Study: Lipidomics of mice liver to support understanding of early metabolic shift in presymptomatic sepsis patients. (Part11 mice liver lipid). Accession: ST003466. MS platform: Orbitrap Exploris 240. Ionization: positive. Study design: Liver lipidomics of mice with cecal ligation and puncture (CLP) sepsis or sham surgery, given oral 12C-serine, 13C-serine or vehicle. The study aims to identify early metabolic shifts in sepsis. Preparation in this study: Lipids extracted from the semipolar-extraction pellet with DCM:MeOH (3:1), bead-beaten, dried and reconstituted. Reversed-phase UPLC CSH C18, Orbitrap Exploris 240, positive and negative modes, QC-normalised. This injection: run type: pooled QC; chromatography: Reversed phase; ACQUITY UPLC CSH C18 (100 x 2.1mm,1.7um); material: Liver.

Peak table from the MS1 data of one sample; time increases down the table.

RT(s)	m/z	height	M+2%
324	697.255	1.0e6	-
324	684.256	7.3e5	-
324	684.453	6.7e5	-
324	677.194	4.7e5	-
324	214.918	4.3e5	-
324	758.277	3.9e5	-
324	707.169	3.8e5	-
324	939.209	3.7e5	-
324	308.026	3.7e5	-
324	373.081	3.6e5	-
324	359.029	3.5e5	-
325	355.070	4.5e6	22
325	940.228	4.4e6	65
325	712.291	3.7e6	44
325	371.101	3.2e6	17
325	726.305	2.6e6	53
325	671.166	2.5e6	-
325	954.241	1.4e6	73
325	577.126	1.2e6	-
325	806.264	1.2e6	-
325	299.062	1.2e6	-
325	671.145	9.7e5	-
325	578.127	7.6e5	-
325	685.259	7.5e5	-
325	797.162	6.9e5	-
325	917.148	6.5e5	-
325	655.220	6.3e5	-
325	610.183	5.8e5	-
325	686.255	5.7e5	-
325	711.268	5.2e5	-
325	676.198	5.0e5	-
325	763.511	4.1e5	-
325	438.379	4.0e5	-
325	350.893	3.8e5	-
325	227.451	3.7e5	-
325	445.120	2.3e6	26
325	918.152	7.3e5	-
325	429.089	5.8e5	-
325	285.010	5.4e5	-
325	781.185	5.3e5	-
325	704.523	5.3e5	-
325	696.256	4.7e5	-
325	225.043	4.4e5	-
326	818.282	7.3e5	68
326	674.164	6.2e5	-
326	554.175	5.7e5	-
326	675.198	5.1e5	-
326	519.138	3.7e5	-
327	744.260	1.2e6	56
327	1000.266	8.7e5	92
327	732.244	4.2e5	-
327	759.207	4.1e5	-
327	288.922	4.0e5	-
328	731.246	4.7e5	-
329	1029.228	4.5e5	-
329	630.546	3.4e5	-
330	557.457	4.1e5	-
331	859.533	1.5e6	18
331	881.515	1.2e6	18
331	972.164	1.1e6	88
331	599.503	1.1e6	13
331	897.481	7.6e5	-
331	1000.196	5.8e5	66
331	1030.226	4.8e5	36
331	754.538	2.7e6	14
331	741.195	1.7e6	48
331	834.294	5.8e5	-
331	1028.227	4.4e5	-
332	804.226	5.3e6	59
332	767.136	4.8e6	57
332	783.110	4.1e6	64
332	745.154	2.4e6	56
332	788.197	1.0e6	-
332	517.903	8.1e5	-
332	727.143	6.5e5	51
333	818.242	5.2e6	63
334	898.165	3.8e5	-
334	896.166	3.8e5	-
334	897.167	3.6e5	-
336	926.252	1.5e6	-
336	768.555	5.9e5	-
336	788.269	2.5e6	54
336	738.507	2.0e6	13
336	928.251	1.2e6	32
338	933.126	1.7e6	-
338	640.232	1.2e6	50
338	939.211	8.2e5	-
338	938.212	7.6e5	-
339	935.125	1.7e6	31
339	934.127	1.6e6	-
339	877.160	1.5e6	-
339	917.150	1.5e6	80
339	878.161	1.4e6	42
339	672.165	6.9e5	-
339	371.240	3.5e5	-
340	968.260	5.2e6	77
340	954.243	3.1e6	78
340	774.563	8.9e5	12
340	1001.268	5.7e5	53
340	300.145	5.0e5	-
340	868.525	4.7e5	-
340	1000.268	5.5e5	-
340	754.566	4.6e5	-
340	755.567	3.9e5	-
341	902.575	4.3e6	18
341	852.554	3.3e6	-
341	784.515	2.1e6	21
341	885.549	8.2e5	21
341	907.531	8.1e5	-
341	923.497	5.0e5	-
342	698.499	8.1e5	-
342	835.533	7.1e5	-
342	625.519	6.8e5	-
342	914.522	3.8e5	-
342	857.515	3.7e5	-
342	802.535	8.9e5	-
342	575.503	5.4e5	-
342	783.111	4.9e5	-
343	766.177	6.9e5	-
343	818.240	3.7e5	-
344	812.524	6.7e5	-
344	892.262	5.2e5	49
344	714.214	4.1e6	53
344	299.062	7.1e5	-
344	807.265	5.9e5	-
344	842.153	5.3e5	-
344	820.280	4.0e5	-
344	203.081	3.9e5	-
344	986.215	3.5e5	84
344	822.148	3.4e5	-
345	864.231	5.0e6	-
345	865.231	4.5e6	43
345	801.162	2.0e6	58
345	878.247	1.5e6	64
345	857.129	1.2e6	71
345	688.102	8.5e5	-
345	671.156	8.3e5	-
345	843.152	4.9e5	-
345	797.162	4.3e5	-
345	557.456	3.5e5	-
346	728.230	7.3e5	-
346	752.520	4.4e5	-
346	841.154	6.6e5	-
346	733.549	4.3e5	-
347	669.156	1.4e6	-
347	910.219	8.7e5	-
348	707.112	6.0e5	64
348	926.208	3.7e5	-
349	954.243	3.6e6	78
349	933.126	2.6e6	87
349	917.150	2.0e6	80
349	850.252	5.4e5	-
349	700.197	4.0e5	-
349	788.269	1.5e6	54
349	877.160	1.1e6	72
349	939.210	9.9e5	-
349	689.560	8.9e5	-
349	938.210	7.6e5	-
349	911.218	7.2e5	-
350	810.527	3.8e5	-
351	224.128	9.2e5	-
351	640.232	6.8e5	-
351	627.161	5.2e5	-
351	852.250	4.3e5	-
351	445.120	2.8e6	24
351	668.263	1.4e6	-
351	647.144	1.4e6	39
351	355.070	1.3e6	15
351	627.148	7.1e5	-
351	519.138	6.8e5	-
351	653.231	5.2e5	-
351	520.140	4.0e5	-
351	631.172	3.7e5	42
352	805.265	1.1e6	-
352	627.284	7.9e5	-
352	818.283	5.8e5	-
352	742.196	5.7e5	-
352	652.231	5.3e5	-
353	878.574	1.3e6	19
353	797.162	4.3e5	68
353	832.294	8.6e5	62
353	861.550	3.4e5	-
353	781.188	3.3e5	-
355	792.553	4.9e6	14
355	517.902	3.5e5	-
356	926.251	7.1e5	-
356	928.250	5.1e5	-
356	840.507	5.1e5	-
356	756.481	4.4e5	-
357	767.135	1.7e6	55
357	804.226	3.4e6	59
357	783.110	3.2e6	68
357	745.154	1.4e6	-
357	746.154	1.1e6	-
358	778.535	2.6e6	-
358	818.241	2.1e6	64
358	747.152	9.8e5	27
358	788.197	4.6e5	-
358	577.126	3.4e5	-
359	698.274	4.5e5	44
360	1000.268	6.2e5	-
360	1000.194	5.2e5	95
361	972.164	1.2e6	80
361	1028.227	4.5e5	-
361	1030.226	3.8e5	-
362	730.245	2.9e6	-
362	856.586	1.6e6	-
363	828.552	3.9e6	-
363	723.143	2.9e6	69
363	731.245	2.3e6	36
363	802.536	1.5e6	-
363	844.525	1.1e6	-
363	746.261	7.2e5	-
363	727.141	6.0e5	-
363	581.105	5.4e5	-
363	671.154	4.8e5	-
364	744.260	1.4e6	-
364	890.523	6.5e5	-
364	669.155	4.4e5	-
364	564.076	4.1e5	-
366	876.264	3.1e6	-
366	818.568	2.6e6	-
366	867.265	1.4e6	-
366	864.266	3.6e6	-
366	901.261	2.5e6	-
366	281.051	1.9e6	-
367	213.059	1.8e6	-
367	463.130	1.7e6	-
367	389.112	1.7e6	-
368	212.566	4.5e6	-
368	851.083	3.4e6	-
368	912.310	2.2e6	-
368	213.065	2.2e6	-
368	248.059	1.8e6	-
368	212.559	1.8e6	-
368	341.018	1.7e6	-
368	213.309	1.1e6	-
368	225.043	3.8e6	-
368	308.026	3.7e6	-
368	429.089	3.5e6	-
368	446.121	3.4e6	-
368	223.064	3.2e6	-
368	835.230	3.1e6	-
368	212.816	2.8e6	-
368	902.264	2.0e6	-
368	503.107	1.8e6	-
368	283.030	1.7e6	-
368	430.088	1.7e6	-
368	213.315	1.7e6	-
369	297.082	3.1e6	-
369	227.022	2.3e6	-
369	832.584	2.3e6	-
369	227.451	2.2e6	-
369	212.688	1.2e6	-
370	891.277	3.9e6	-
370	447.118	1.7e6	-
370	875.177	3.7e6	-
370	865.268	3.2e6	53
370	762.507	2.0e6	-
370	227.448	1.7e6	-
373	565.252	2.9e6	-
373	554.176	7.2e5	-
373	564.251	4.8e6	-
374	609.189	2.8e6	41
374	654.247	1.7e6	-
374	780.230	6.6e5	-
374	591.178	4.3e5	-
375	519.139	4.4e6	37
375	751.582	6.5e5	-
375	504.108	4.3e5	-
375	758.276	2.5e6	-
375	760.274	1.1e6	-
375	769.140	7.3e5	-
376	707.169	5.1e6	47
376	612.162	7.8e5	-
377	728.231	3.6e6	-
377	579.106	2.9e6	38
377	729.230	2.7e6	-
377	716.231	1.3e6	-
377	727.233	1.1e6	-
377	717.229	1.1e6	-
377	475.004	1.0e6	36
377	637.184	6.4e5	-
377	655.195	6.1e5	-
377	300.145	5.7e5	-
377	657.193	3.5e5	-
377	563.074	2.5e6	-
377	759.277	1.6e6	-
377	564.075	1.5e6	-
377	227.449	3.8e5	-
377	769.281	3.8e5	-
378	565.072	1.1e6	-
378	890.574	7.5e5	-
378	770.141	5.3e5	-
378	934.510	5.2e5	-
378	789.526	4.4e5	-
379	801.162	1.6e6	62
379	820.526	1.6e6	-
379	968.261	1.5e6	-
379	681.474	4.9e5	-
379	698.500	5.3e6	13
379	819.172	4.3e6	68
379	754.561	4.1e6	-
379	729.121	1.3e6	63
379	750.507	1.3e6	-
379	842.154	1.2e6	46
379	866.523	1.1e6	-
379	989.216	9.8e5	-
379	726.530	9.5e5	28
379	872.538	5.9e5	-
379	855.660	5.2e5	-
379	933.126	4.8e5	65
379	862.216	4.5e5	-
379	927.252	4.2e5	-
379	762.181	4.1e5	-
380	857.129	1.4e6	57
380	740.547	5.5e5	-
381	864.228	5.2e6	67
381	940.229	2.0e6	66
381	969.259	1.5e6	39
381	841.153	1.1e6	-
381	954.241	7.5e5	76
381	990.214	5.3e5	-
381	410.762	3.8e5	-
381	926.252	3.4e5	-
382	1015.247	5.9e5	-
382	1014.246	5.6e5	-
382	1017.247	3.3e5	-
383	714.507	4.0e6	14
383	986.215	1.8e6	86
383	910.219	4.6e5	-
383	648.254	4.4e5	-
383	736.490	3.5e5	-
383	649.256	3.5e5	-
384	1016.248	5.7e5	-
385	629.216	3.0e6	-
386	654.247	2.6e6	40
386	788.232	1.0e6	62
386	805.263	3.4e5	-
386	802.247	3.3e5	-
387	743.173	4.6e5	-
387	892.257	1.6e6	-
387	522.151	1.0e6	33
387	804.263	4.1e5	-
387	282.905	3.8e5	-
387	647.145	3.7e5	-
387	745.173	3.5e5	-
388	893.258	1.5e6	-
388	894.255	1.4e6	32
388	744.174	3.7e5	-
388	288.922	3.4e5	-
389	631.214	3.8e5	-
389	727.140	2.1e6	-
389	594.158	8.3e5	-
389	670.240	8.0e5	-
389	786.504	7.3e5	-
389	774.252	4.8e5	-
390	833.588	3.0e6	-
390	671.241	7.3e5	-
390	814.537	5.5e5	-
390	845.120	5.3e5	-
390	792.572	4.4e5	-
390	596.220	3.7e5	-
390	769.140	1.9e6	-
390	718.228	1.3e6	-
390	593.158	1.1e6	-
390	445.120	1.1e6	-
390	582.104	7.0e5	-
390	746.220	4.4e5	86
390	239.095	3.3e5	-
391	710.167	5.0e6	16
391	703.151	1.5e6	-
391	704.149	1.2e6	-
391	523.097	8.7e5	-
391	791.122	7.2e5	-
391	749.258	7.1e5	-
391	227.448	4.4e5	-
391	389.397	4.1e5	-
392	832.584	5.0e6	-
392	475.004	3.1e6	32
392	565.073	2.8e6	17
392	612.164	2.6e6	38
392	203.086	1.3e6	-
392	834.590	9.4e5	-
392	728.140	7.9e5	-
392	727.234	7.5e5	-
392	359.029	6.0e5	-
392	564.075	4.3e6	-
392	580.107	3.8e6	-
392	581.105	2.3e6	-
392	655.195	1.8e6	48
392	684.203	1.3e6	-
392	771.139	9.9e5	-
392	418.995	5.1e5	-
392	429.089	3.6e5	-
393	360.363	9.1e5	-
393	524.098	4.9e5	-
394	716.229	2.1e6	-
394	717.229	2.0e6	-
394	719.228	6.3e5	-
